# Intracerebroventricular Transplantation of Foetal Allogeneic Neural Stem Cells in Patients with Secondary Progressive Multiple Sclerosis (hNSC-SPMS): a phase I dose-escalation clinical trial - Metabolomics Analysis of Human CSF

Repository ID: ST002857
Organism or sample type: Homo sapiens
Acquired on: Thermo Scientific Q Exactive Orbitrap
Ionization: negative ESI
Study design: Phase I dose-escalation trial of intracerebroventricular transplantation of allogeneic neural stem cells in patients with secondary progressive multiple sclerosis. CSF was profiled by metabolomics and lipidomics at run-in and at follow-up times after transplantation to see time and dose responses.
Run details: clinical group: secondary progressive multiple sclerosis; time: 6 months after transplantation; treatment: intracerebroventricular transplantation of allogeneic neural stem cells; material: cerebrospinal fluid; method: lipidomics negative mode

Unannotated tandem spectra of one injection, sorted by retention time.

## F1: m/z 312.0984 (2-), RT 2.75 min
74.989 86
89.041 352
90.041 47
91.021 999
93.000 142
124.377 42
138.256 39
139.848 39
214.079 48
222.048 43
223.935 39
224.028 44
280.036 126
312.100 456

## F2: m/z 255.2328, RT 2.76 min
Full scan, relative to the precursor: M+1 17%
116.138 5
255.233 999

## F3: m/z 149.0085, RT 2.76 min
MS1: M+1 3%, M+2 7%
59.966 6
74.989 65
93.000 62
136.972 6
149.008 999

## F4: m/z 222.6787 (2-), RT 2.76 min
74.989 999
93.000 366
149.008 638
206.996 591
241.039 200

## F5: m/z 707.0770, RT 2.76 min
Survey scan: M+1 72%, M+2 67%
90.937 106
139.899 109
276.249 110
388.888 132
491.000 999
581.052 167

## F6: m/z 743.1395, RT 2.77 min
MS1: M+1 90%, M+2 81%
69.101 176
89.041 688
98.035 194
139.917 242
147.068 194
259.295 215
490.999 999
653.096 323

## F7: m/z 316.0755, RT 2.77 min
74.989 113
75.989 47
76.986 33
91.021 999
92.019 267
92.025 74
93.000 166
93.018 377
93.999 56
94.021 48
94.997 37
245.870 38
300.047 43

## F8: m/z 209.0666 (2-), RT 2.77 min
51.461 22
62.168 25
63.846 24
90.569 26
93.000 39
101.208 23
118.095 26
121.252 32
134.419 28
149.008 999
167.020 46

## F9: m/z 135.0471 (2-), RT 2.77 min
74.989 161
93.000 999

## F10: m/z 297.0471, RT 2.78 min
74.989 27
89.041 21
149.008 631
223.029 21
264.985 441
281.016 254
282.995 50
297.047 999

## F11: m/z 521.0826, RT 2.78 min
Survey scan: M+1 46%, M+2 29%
59.012 349
89.041 843
281.016 163
282.996 242
299.027 156
339.005 84
340.983 999
342.962 85
371.066 649
398.971 96
415.002 232
431.033 440
505.053 103
521.083 733

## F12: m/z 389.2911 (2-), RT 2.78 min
59.012 300
149.009 54
165.040 30
208.976 322
266.964 96
282.995 577
284.975 20
299.026 999
300.028 25
301.005 89
317.037 38
373.044 41

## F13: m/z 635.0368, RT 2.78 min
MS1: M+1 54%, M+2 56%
50.955 32
95.872 35
276.211 44
330.652 43
418.961 999
491.001 129
509.012 89
633.202 49

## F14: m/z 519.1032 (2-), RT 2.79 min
56.300 92
67.430 91
89.041 887
90.186 100
119.886 100
130.389 121
148.225 81
151.916 101
157.491 88
352.782 118
357.014 999

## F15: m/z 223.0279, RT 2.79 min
59.966 6
74.989 57
93.000 27
149.008 34
199.881 6
206.997 21
223.028 999

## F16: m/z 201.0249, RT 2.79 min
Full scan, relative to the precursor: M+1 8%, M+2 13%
59.012 999
157.034 53
159.014 57
201.025 99

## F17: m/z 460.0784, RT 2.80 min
89.041 718
281.016 244
282.996 41
283.308 20
339.005 103
355.035 47
357.015 32
371.066 999
445.083 90

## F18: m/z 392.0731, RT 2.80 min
190.098 141
208.977 178
283.997 152
284.993 333
285.994 474
300.027 233
301.025 421
302.024 999
357.426 156

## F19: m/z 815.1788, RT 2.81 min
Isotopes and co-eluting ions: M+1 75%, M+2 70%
89.041 785
116.018 240
452.396 297
490.999 999
519.001 368
648.663 374

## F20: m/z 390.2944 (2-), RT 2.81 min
59.012 173
149.008 29
208.976 198
209.976 238
267.964 81
269.943 29
282.995 215
283.996 614
299.027 314
300.027 999
301.025 55
302.007 66
318.039 53
374.044 45

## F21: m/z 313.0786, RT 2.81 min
74.989 148
91.021 999
93.000 105
297.047 21

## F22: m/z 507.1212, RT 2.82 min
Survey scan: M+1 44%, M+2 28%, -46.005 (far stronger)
86.963 44
89.041 543
281.015 163
282.995 82
289.814 47
299.026 82
339.003 66
357.013 57
371.066 999
416.982 92
445.083 100
461.118 137

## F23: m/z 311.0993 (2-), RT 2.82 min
67.226 52
89.041 682
91.347 56
149.008 64
194.757 56
221.049 213
223.028 68
263.168 57
266.933 54
279.036 163
297.047 74
311.100 999
320.737 55
328.543 57

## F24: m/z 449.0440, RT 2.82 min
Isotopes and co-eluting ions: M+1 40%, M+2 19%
89.041 329
142.921 89
208.977 107
266.965 113
268.943 999
299.026 134
340.984 176
342.963 909
358.996 517
365.353 92
377.005 238
378.909 105
433.012 101
449.043 900

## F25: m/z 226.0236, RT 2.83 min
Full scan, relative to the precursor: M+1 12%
51.921 23
56.931 27
74.989 31
150.009 44
151.006 32
154.002 28
226.026 999

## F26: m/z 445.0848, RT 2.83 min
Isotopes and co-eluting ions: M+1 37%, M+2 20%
89.041 999
264.986 29
282.995 153
339.002 76
354.991 24
355.035 443
357.015 55
445.085 487

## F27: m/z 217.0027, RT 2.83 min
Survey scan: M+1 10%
59.012 999
60.948 24
132.981 30
174.992 347
217.002 108

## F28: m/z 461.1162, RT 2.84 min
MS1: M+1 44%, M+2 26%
89.041 838
223.028 21
264.984 26
281.016 296
282.995 56
339.004 190
355.036 64
357.015 34
371.066 999
445.084 88
461.116 25

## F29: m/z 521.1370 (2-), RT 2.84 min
59.012 436
89.041 999
281.017 192
282.995 288
299.026 215
339.003 128
340.982 911
342.962 102
371.066 840
398.971 156
415.002 265
431.033 594
445.086 92
461.115 136

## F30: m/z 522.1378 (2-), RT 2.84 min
59.012 497
89.041 999
282.016 131
282.996 146
300.028 131
340.006 154
340.983 413
341.984 765
371.066 225
372.067 919
416.003 244
432.033 466
446.087 133
462.116 168

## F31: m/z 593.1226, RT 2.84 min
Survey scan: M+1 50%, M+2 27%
89.041 999
223.028 84
326.282 65
340.983 306
413.024 73
415.004 105
431.030 108
593.120 453

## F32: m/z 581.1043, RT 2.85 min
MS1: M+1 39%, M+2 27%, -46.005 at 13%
59.012 242
89.041 243
136.911 95
164.166 121
282.995 219
299.026 361
340.982 544
398.969 103
414.999 224
431.033 259
460.001 111
491.000 999
521.084 793

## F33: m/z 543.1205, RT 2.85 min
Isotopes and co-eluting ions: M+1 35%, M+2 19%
89.041 696
127.895 84
259.083 92
330.931 79
335.040 87
339.003 157
371.066 999
445.085 204
461.115 154

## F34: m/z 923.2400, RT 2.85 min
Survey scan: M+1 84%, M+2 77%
89.041 443
281.016 189
282.995 90
299.027 97
339.004 106
355.035 63
371.066 999
389.076 35
445.084 103
461.116 290
593.128 20

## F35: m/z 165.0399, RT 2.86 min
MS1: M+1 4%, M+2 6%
74.989 70
91.021 41
93.000 53
149.008 999
165.040 165

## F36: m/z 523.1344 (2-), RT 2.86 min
59.012 457
89.041 999
91.038 109
301.024 144
340.979 204
341.983 134
342.982 660
371.067 115
372.068 111
373.065 741
400.970 114
417.000 273
433.032 473
463.113 148

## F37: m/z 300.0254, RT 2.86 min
51.988 57
128.047 64
150.008 113
151.987 62
209.977 85
267.961 111
267.985 132
283.995 999
284.862 69
287.347 91
300.024 166

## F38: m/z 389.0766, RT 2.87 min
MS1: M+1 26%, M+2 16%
59.012 52
149.008 46
165.040 24
208.976 328
266.964 80
282.995 639
299.027 999
301.006 81
317.037 23
373.046 57

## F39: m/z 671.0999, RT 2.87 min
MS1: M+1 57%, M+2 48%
491.000 999

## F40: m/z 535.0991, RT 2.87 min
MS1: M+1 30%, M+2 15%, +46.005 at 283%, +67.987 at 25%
89.041 999
299.090 103
355.036 307
445.084 369

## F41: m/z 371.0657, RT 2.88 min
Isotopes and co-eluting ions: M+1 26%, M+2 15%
89.041 999
149.009 37
223.027 80
264.985 37
281.016 203
282.995 38
339.003 86
371.066 154

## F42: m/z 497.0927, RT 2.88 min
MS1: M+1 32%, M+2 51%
53.125 838
77.301 794
86.450 953
90.315 886
91.161 862
127.484 992
142.107 999
213.830 849

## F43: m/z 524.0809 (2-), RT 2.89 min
59.012 585
61.987 592
89.041 984
284.993 132
341.983 249
342.982 472
343.982 578
372.066 357
373.063 385
374.064 902
418.000 264
434.030 377
464.113 171
524.082 999

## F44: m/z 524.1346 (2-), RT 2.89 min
59.012 616
61.987 486
89.041 999
341.982 146
342.981 459
343.982 465
372.067 286
373.064 351
374.065 813
401.964 116
418.000 161
433.032 130
434.029 316
464.116 125

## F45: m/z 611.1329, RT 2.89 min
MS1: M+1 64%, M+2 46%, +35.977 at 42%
78.017 45
86.045 52
89.042 287
119.050 46
121.869 49
197.876 53
282.996 125
340.983 764
398.970 113
415.002 199
416.671 58
431.033 269
505.053 80
521.082 999

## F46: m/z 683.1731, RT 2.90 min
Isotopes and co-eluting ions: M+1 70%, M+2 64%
50.039 109
60.918 106
89.041 999
99.107 104
123.001 111
313.184 146
340.982 211
389.990 140
415.003 168
593.120 721

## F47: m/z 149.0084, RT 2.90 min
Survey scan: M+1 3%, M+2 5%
59.966 8
74.989 78
93.000 66
149.009 999

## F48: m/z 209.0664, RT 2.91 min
74.990 36
93.000 33
149.008 999
150.988 27
167.019 59

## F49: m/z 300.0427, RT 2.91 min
70.987 103
149.009 203
150.009 193
151.005 201
209.977 166
267.983 397
283.993 999

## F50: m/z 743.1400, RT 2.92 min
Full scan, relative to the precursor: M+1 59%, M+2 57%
89.041 714
96.085 74
100.025 73
156.155 79
477.302 102
491.000 999
563.037 160
565.021 156
653.091 326

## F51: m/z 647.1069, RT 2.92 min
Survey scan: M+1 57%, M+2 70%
170.063 166
219.885 151
340.983 337
431.035 164
521.082 999
530.454 153

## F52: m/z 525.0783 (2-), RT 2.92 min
59.012 512
61.987 353
89.041 969
91.038 229
342.982 604
343.979 443
344.977 843
373.066 243
375.063 466
402.970 310
418.998 297
423.052 228
435.029 653
525.081 999

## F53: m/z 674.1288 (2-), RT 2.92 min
50.794 42
55.537 46
61.987 999
62.604 41
72.028 47
73.137 46
83.826 41
93.559 47
108.848 47
171.283 47
201.156 51
492.000 157
493.000 180
493.999 447

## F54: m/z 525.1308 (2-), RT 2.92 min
59.012 639
61.987 321
76.466 177
80.431 179
89.041 999
92.078 195
123.178 190
146.199 208
342.982 585
344.979 596
373.063 243
375.066 357
402.967 191
435.030 370

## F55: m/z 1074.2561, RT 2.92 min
89.041 281
95.083 193
225.066 195
340.983 389
341.982 235
381.884 190
431.029 234
505.948 215
521.083 963
522.084 999
683.388 188
738.346 243
848.521 211
1051.214 209

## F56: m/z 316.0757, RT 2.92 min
74.989 107
75.989 48
76.986 62
91.021 999
92.020 301
92.025 108
93.000 174
93.018 349
93.999 42
94.021 42
94.997 84
189.894 25
200.067 28
224.028 28

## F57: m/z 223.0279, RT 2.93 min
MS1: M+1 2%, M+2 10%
74.989 62
93.000 23
149.008 32
206.996 27
223.028 999

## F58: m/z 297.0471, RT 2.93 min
74.990 24
93.000 20
132.979 15
149.008 628
220.163 18
223.029 31
262.159 17
264.985 429
281.016 270
282.996 37
297.047 999

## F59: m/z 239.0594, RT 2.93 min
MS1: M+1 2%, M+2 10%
74.989 25
91.021 104
93.000 20
223.028 999

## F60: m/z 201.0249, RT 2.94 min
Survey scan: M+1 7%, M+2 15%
59.012 999
157.035 54
159.014 56
201.025 124

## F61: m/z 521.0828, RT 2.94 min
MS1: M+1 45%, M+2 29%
59.012 189
89.041 626
266.965 65
281.017 93
282.995 203
299.026 93
340.983 999
342.962 82
371.066 449
398.970 126
415.002 241
431.032 414
505.053 79
521.083 727

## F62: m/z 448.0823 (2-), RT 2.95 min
68.650 127
72.219 132
76.731 127
77.751 146
81.279 130
89.041 999
90.045 137
91.038 179
99.502 131
244.985 156
252.587 176
358.034 226
360.020 204
448.081 339

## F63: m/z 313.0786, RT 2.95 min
74.989 150
91.021 999
93.000 102
297.047 23

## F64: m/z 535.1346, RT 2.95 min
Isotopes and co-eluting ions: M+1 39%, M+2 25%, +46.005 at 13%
51.063 92
53.084 83
89.041 999
355.034 382
445.086 696
469.901 124

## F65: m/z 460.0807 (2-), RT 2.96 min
54.714 59
63.320 51
69.610 53
75.101 50
89.041 620
128.255 52
193.237 54
281.016 257
282.995 69
339.004 151
355.035 136
371.066 999
421.503 57
445.082 138

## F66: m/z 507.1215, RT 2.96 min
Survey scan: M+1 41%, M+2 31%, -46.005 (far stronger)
89.042 584
143.988 77
281.015 243
282.996 121
305.873 82
339.004 125
371.066 999
445.084 111
461.119 175

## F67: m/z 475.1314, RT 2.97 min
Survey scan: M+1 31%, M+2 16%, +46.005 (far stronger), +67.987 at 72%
77.947 233
89.041 805
103.058 279
281.015 312
312.940 262
385.083 999
457.830 282

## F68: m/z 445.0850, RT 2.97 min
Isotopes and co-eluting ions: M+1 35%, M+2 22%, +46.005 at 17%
89.041 999
163.061 42
282.995 132
339.004 76
355.035 404
357.014 84
445.085 391

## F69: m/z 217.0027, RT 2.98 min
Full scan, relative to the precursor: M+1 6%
59.012 999
132.980 28
164.198 25
174.992 440
179.146 24
217.003 127

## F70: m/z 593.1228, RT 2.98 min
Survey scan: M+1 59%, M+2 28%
89.041 999
123.954 109
130.889 138
198.151 151
289.149 119
340.983 269
553.777 140
565.204 161
593.120 370

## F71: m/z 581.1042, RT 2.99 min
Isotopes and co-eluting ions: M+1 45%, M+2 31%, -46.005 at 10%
89.041 349
108.093 72
145.153 68
152.847 69
282.995 214
340.983 978
342.961 82
398.971 119
415.003 97
431.034 372
449.042 107
454.471 87
490.999 716
521.083 999

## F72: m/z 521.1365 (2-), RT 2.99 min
59.012 31
89.041 455
149.009 28
268.944 42
282.995 204
340.983 999
342.962 80
358.993 37
371.068 98
398.971 168
415.002 245
431.033 481
449.044 70
505.053 77

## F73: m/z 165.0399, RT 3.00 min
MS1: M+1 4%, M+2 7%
74.989 72
91.021 47
93.000 47
149.008 999
165.040 155

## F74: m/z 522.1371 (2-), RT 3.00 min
89.041 554
90.041 68
282.995 142
283.995 118
340.983 517
341.983 999
343.962 68
372.067 66
399.971 172
415.001 79
416.001 245
431.033 114
432.033 599
506.053 114

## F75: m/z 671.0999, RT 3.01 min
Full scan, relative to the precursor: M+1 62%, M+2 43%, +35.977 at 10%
89.041 22
491.000 999

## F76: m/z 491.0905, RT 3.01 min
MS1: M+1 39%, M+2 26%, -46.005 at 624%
82.008 78
96.040 114
155.028 90
268.943 582
282.244 116
340.983 229
342.963 812
358.992 548
377.005 227
401.039 251
449.045 999
491.092 533

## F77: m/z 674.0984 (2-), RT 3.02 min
61.987 999
68.637 25
160.500 26
168.834 35
169.555 27
200.476 29
258.074 29
269.066 29
291.176 31
482.433 31
492.001 78
492.998 107
493.999 268
601.991 31

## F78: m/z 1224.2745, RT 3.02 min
89.041 100
282.996 110
340.982 402
341.983 244
398.968 94
399.152 83
415.000 95
431.032 129
464.896 77
505.057 79
521.083 999
522.083 593
755.567 76
981.945 89

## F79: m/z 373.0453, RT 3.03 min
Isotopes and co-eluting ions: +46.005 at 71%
59.919 79
69.986 81
74.990 135
89.042 381
91.021 989
93.000 135
124.892 82
225.008 270
266.961 82
274.985 108
282.995 999
357.015 693
358.992 145
373.046 389

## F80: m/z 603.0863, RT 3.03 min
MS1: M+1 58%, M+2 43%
62.936 237
65.031 255
89.041 419
291.249 344
340.984 556
415.003 427
433.047 320
521.083 999
539.373 310

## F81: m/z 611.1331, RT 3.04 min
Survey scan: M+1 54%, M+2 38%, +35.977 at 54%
89.041 251
129.075 32
144.127 32
242.131 30
266.966 31
282.995 112
340.983 762
342.962 44
398.971 113
415.003 152
431.033 308
449.045 40
505.055 57
521.083 999

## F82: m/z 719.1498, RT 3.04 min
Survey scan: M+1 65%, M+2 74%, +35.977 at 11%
116.068 715
151.079 751
450.683 999
468.666 874
539.359 802
580.398 924
591.022 989
684.864 945

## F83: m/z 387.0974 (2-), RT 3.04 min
74.989 99
91.021 45
93.000 114
149.008 987
165.040 999

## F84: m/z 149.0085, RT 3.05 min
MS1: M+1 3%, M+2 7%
74.989 74
93.000 51
149.009 999

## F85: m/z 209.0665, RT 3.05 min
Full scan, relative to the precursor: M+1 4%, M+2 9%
74.989 43
149.009 999
167.019 40

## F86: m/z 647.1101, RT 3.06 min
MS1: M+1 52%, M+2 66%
125.833 174
136.818 161
210.036 168
237.241 172
282.993 232
340.982 431
358.055 185
521.087 999
556.146 201

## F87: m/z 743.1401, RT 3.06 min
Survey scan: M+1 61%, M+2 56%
59.941 78
89.041 891
173.146 93
224.815 88
312.137 95
491.000 999
494.318 124
506.015 94
514.733 103
563.039 219
653.092 425

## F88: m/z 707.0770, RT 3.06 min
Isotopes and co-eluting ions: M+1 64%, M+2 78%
54.763 41
101.865 54
104.564 47
202.646 50
491.000 999
598.871 57

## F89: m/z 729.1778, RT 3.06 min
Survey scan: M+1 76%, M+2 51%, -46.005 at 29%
91.021 490
93.038 267
135.037 248
149.009 527
165.040 999
167.822 255
223.028 669
476.065 272
484.013 270

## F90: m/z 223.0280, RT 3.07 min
74.989 52
93.000 28
149.009 33
206.996 27
223.028 999

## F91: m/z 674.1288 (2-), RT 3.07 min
61.987 999
63.965 35
87.472 41
87.478 38
103.861 42
120.557 42
202.020 58
371.695 49
451.558 47
491.999 233
492.999 448
493.999 844
